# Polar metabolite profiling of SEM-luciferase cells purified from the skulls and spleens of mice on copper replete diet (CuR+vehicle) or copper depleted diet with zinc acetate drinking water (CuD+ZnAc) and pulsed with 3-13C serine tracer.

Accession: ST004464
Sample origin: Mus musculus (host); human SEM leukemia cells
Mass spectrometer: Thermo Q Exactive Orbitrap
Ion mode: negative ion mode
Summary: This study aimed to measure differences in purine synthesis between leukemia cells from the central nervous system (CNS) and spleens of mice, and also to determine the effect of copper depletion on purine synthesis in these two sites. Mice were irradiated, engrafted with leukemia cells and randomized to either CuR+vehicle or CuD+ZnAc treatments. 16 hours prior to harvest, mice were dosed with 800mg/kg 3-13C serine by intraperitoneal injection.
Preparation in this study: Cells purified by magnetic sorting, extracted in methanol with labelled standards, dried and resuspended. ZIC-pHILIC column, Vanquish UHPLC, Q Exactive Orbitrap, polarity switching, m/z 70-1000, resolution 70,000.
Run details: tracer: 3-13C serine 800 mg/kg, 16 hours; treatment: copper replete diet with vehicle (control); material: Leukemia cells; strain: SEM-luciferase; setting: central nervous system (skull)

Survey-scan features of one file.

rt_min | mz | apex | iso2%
9.63 | 444.034 | 3.8e6 | -
9.63 | 770.104 | 2.8e6 | -
9.63 | 275.126 | 2.6e6 | -
9.63 | 141.009 | 2.0e6 | -
9.63 | 585.054 | 1.3e6 | -
9.63 | 726.075 | 8.6e5 | -
9.63 | 175.989 | 7.9e5 | -
9.63 | 755.079 | 7.1e5 | -
9.63 | 867.095 | 6.8e5 | -
9.63 | 261.029 | 6.0e5 | -
9.63 | 223.026 | 5.0e5 | -
9.63 | 416.146 | 4.9e5 | -
9.63 | 878.116 | 4.6e5 | -
9.63 | 880.127 | 4.4e5 | -
9.63 | 491.069 | 4.3e5 | -
9.63 | 78.235 | 4.2e5 | -
9.63 | 241.961 | 4.0e5 | -
9.63 | 95.962 | 3.9e5 | -
9.63 | 154.051 | 3.7e5 | -
9.63 | 93.904 | 3.4e5 | -
9.63 | 93.903 | 3.3e5 | -
9.63 | 70.259 | 3.2e5 | -
9.63 | 226.182 | 2.9e5 | -
9.65 | 80.965 | 1.8e6 | -
9.65 | 464.099 | 1.7e6 | -
9.65 | 555.064 | 7.9e5 | -
9.65 | 254.699 | 7.8e5 | -
9.65 | 318.988 | 6.1e5 | -
9.65 | 510.042 | 4.9e5 | -
9.65 | 915.623 | 4.8e5 | -
9.65 | 381.983 | 4.4e5 | -
9.65 | 247.047 | 3.9e5 | -
9.65 | 78.234 | 2.9e5 | -
9.65 | 229.036 | 2.4e5 | -
9.67 | 454.573 | 1.4e6 | -
9.67 | 139.967 | 1.0e6 | -
9.67 | 163.062 | 3.9e5 | -
9.67 | 460.008 | 3.8e5 | -
9.67 | 199.020 | 3.2e5 | -
9.67 | 249.062 | 2.7e5 | -
9.69 | 943.093 | 2.0e6 | -
9.69 | 630.075 | 1.2e6 | -
9.69 | 231.028 | 1.1e6 | -
9.69 | 321.048 | 9.8e5 | -
9.69 | 118.999 | 6.7e5 | -
9.69 | 154.981 | 6.0e5 | -
9.69 | 199.171 | 3.7e5 | -
9.69 | 115.040 | 3.6e5 | -
9.69 | 241.036 | 2.6e5 | -
9.69 | 441.071 | 2.4e5 | -
9.71 | 802.071 | 4.6e6 | -
9.71 | 520.028 | 3.2e6 | -
9.71 | 146.018 | 1.6e6 | -
9.71 | 140.005 | 1.5e6 | -
9.71 | 399.045 | 1.0e6 | -
9.71 | 868.081 | 8.7e5 | -
9.71 | 727.059 | 5.7e5 | -
9.71 | 728.054 | 5.6e5 | -
9.71 | 220.982 | 4.6e5 | -
9.71 | 228.997 | 3.9e5 | -
9.71 | 365.010 | 3.1e5 | -
9.71 | 246.063 | 3.1e5 | -
9.73 | 900.049 | 2.7e6 | -
9.73 | 400.991 | 1.8e6 | -
9.73 | 415.038 | 8.5e5 | -
9.73 | 542.010 | 8.2e5 | -
9.73 | 562.076 | 4.8e5 | -
9.73 | 586.038 | 4.7e5 | -
9.73 | 381.050 | 4.3e5 | -
9.73 | 147.019 | 3.9e5 | -
9.73 | 683.033 | 3.9e5 | -
9.73 | 200.974 | 3.7e5 | -
9.73 | 285.026 | 3.7e5 | -
9.73 | 149.028 | 3.6e5 | -
9.73 | 459.906 | 3.3e5 | -
9.73 | 461.076 | 2.6e5 | -
9.73 | 269.132 | 2.1e5 | -
9.75 | 96.966 | 8.1e5 | -
9.75 | 998.024 | 5.3e5 | -
9.75 | 153.991 | 4.7e5 | -
9.75 | 247.968 | 3.8e5 | -
9.75 | 426.939 | 3.5e5 | -
9.75 | 224.057 | 3.2e5 | -
9.77 | 425.040 | 4.6e6 | -
9.77 | 406.033 | 4.1e6 | -
9.77 | 857.007 | 3.1e6 | -
9.77 | 521.060 | 5.2e5 | -
9.77 | 737.967 | 5.1e5 | -
9.77 | 393.049 | 4.4e5 | -
9.77 | 149.046 | 3.7e5 | -
9.77 | 410.028 | 3.3e5 | -
9.77 | 685.012 | 2.7e5 | -
9.79 | 813.964 | 4.3e6 | 6
9.79 | 259.971 | 3.5e6 | -
9.79 | 476.986 | 3.2e6 | -
9.79 | 422.028 | 3.0e6 | -
9.79 | 357.949 | 2.7e6 | -
9.79 | 954.985 | 1.7e6 | -
9.79 | 132.947 | 1.6e6 | -
9.79 | 424.043 | 1.3e6 | -
9.79 | 307.008 | 1.1e6 | -
9.79 | 489.995 | 8.2e5 | -
9.79 | 201.052 | 7.8e5 | -
9.79 | 498.968 | 7.1e5 | -
9.79 | 421.056 | 6.9e5 | -
9.79 | 519.033 | 6.9e5 | -
9.79 | 134.944 | 6.8e5 | -
9.79 | 455.087 | 6.4e5 | -
9.79 | 596.946 | 5.9e5 | -
9.79 | 453.995 | 5.1e5 | -
9.79 | 684.018 | 4.6e5 | -
9.79 | 106.023 | 4.6e5 | -
9.79 | 276.085 | 4.5e5 | -
9.79 | 825.035 | 4.2e5 | -
9.79 | 187.098 | 3.7e5 | -
9.79 | 578.961 | 3.4e5 | -
9.79 | 130.040 | 2.5e5 | -
9.81 | 158.926 | 4.6e6 | -
9.81 | 288.997 | 2.7e6 | -
9.81 | 174.947 | 2.2e6 | -
9.81 | 911.941 | 1.7e6 | -
9.81 | 304.993 | 1.5e6 | -
9.81 | 455.926 | 1.2e6 | -
9.81 | 694.925 | 6.9e5 | -
9.81 | 524.000 | 6.6e5 | -
9.81 | 542.994 | 5.4e5 | -
9.81 | 219.063 | 4.9e5 | -
9.81 | 602.989 | 4.8e5 | -
9.81 | 326.990 | 4.5e5 | -
9.81 | 268.984 | 3.4e5 | -
9.81 | 207.031 | 3.0e5 | -
9.81 | 216.016 | 2.8e5 | -
9.81 | 340.062 | 2.7e5 | -
9.82 | 531.921 | 3.2e6 | -
9.82 | 277.944 | 3.1e6 | -
9.82 | 770.922 | 2.6e6 | -
9.82 | 229.013 | 1.6e6 | -
9.82 | 273.002 | 1.4e6 | -
9.82 | 103.004 | 1.2e6 | -
9.82 | 178.941 | 9.3e5 | -
9.82 | 254.914 | 7.5e5 | -
9.82 | 378.014 | 5.4e5 | -
9.82 | 553.904 | 5.3e5 | -
9.82 | 792.902 | 4.5e5 | -
9.82 | 294.929 | 4.4e5 | -
9.82 | 792.443 | 3.7e5 | -
9.82 | 330.880 | 3.7e5 | -
9.82 | 421.007 | 2.9e5 | -
9.82 | 437.036 | 2.3e5 | -
9.84 | 390.902 | 1.8e6 | -
9.84 | 629.900 | 9.3e5 | -
9.84 | 475.991 | 9.2e5 | -
9.84 | 868.897 | 4.2e5 | -
9.84 | 351.095 | 4.0e5 | -
9.84 | 425.027 | 2.9e5 | -
9.86 | 196.951 | 1.2e6 | -
9.86 | 463.065 | 1.1e6 | -
9.86 | 518.000 | 4.7e5 | -
9.86 | 651.881 | 4.6e5 | -
9.86 | 246.074 | 4.0e5 | -
9.86 | 198.004 | 3.5e5 | -
9.86 | 423.163 | 3.5e5 | -
9.86 | 236.903 | 3.1e5 | -
9.88 | 314.906 | 3.4e6 | -
9.88 | 412.884 | 1.6e6 | -
9.88 | 194.958 | 4.2e5 | -
9.88 | 197.973 | 3.8e5 | -
9.90 | 216.929 | 4.6e6 | -
9.90 | 80.965 | 1.7e6 | -
9.90 | 280.037 | 1.5e6 | -
9.90 | 493.947 | 6.2e5 | -
9.90 | 334.881 | 4.6e5 | -
9.90 | 145.051 | 4.2e5 | -
9.90 | 154.004 | 4.0e5 | -
9.90 | 145.062 | 3.2e5 | -
9.90 | 198.062 | 3.1e5 | -
9.90 | 173.046 | 3.1e5 | -
9.90 | 276.988 | 3.1e5 | -
9.90 | 198.018 | 2.5e5 | -
9.92 | 96.973 | 1.1e6 | -
9.92 | 261.110 | 1.1e6 | -
9.92 | 270.987 | 1.1e6 | -
9.92 | 96.967 | 1.1e6 | -
9.92 | 197.973 | 3.8e5 | -
9.92 | 279.940 | 3.1e5 | -
9.92 | 226.182 | 3.1e5 | -
9.92 | 359.088 | 2.8e5 | -
9.94 | 323.050 | 1.4e6 | -
9.94 | 395.029 | 9.8e5 | -
9.94 | 96.974 | 4.9e5 | -
9.94 | 370.980 | 3.6e5 | -
9.94 | 293.052 | 3.5e5 | -
9.94 | 228.063 | 2.5e5 | -
9.94 | 225.041 | 2.5e5 | -
9.94 | 174.089 | 2.2e5 | -
9.96 | 492.944 | 3.2e6 | -
9.96 | 377.018 | 2.3e6 | -
9.96 | 259.023 | 2.2e6 | -
9.96 | 393.013 | 1.9e6 | -
9.96 | 133.009 | 1.7e6 | -
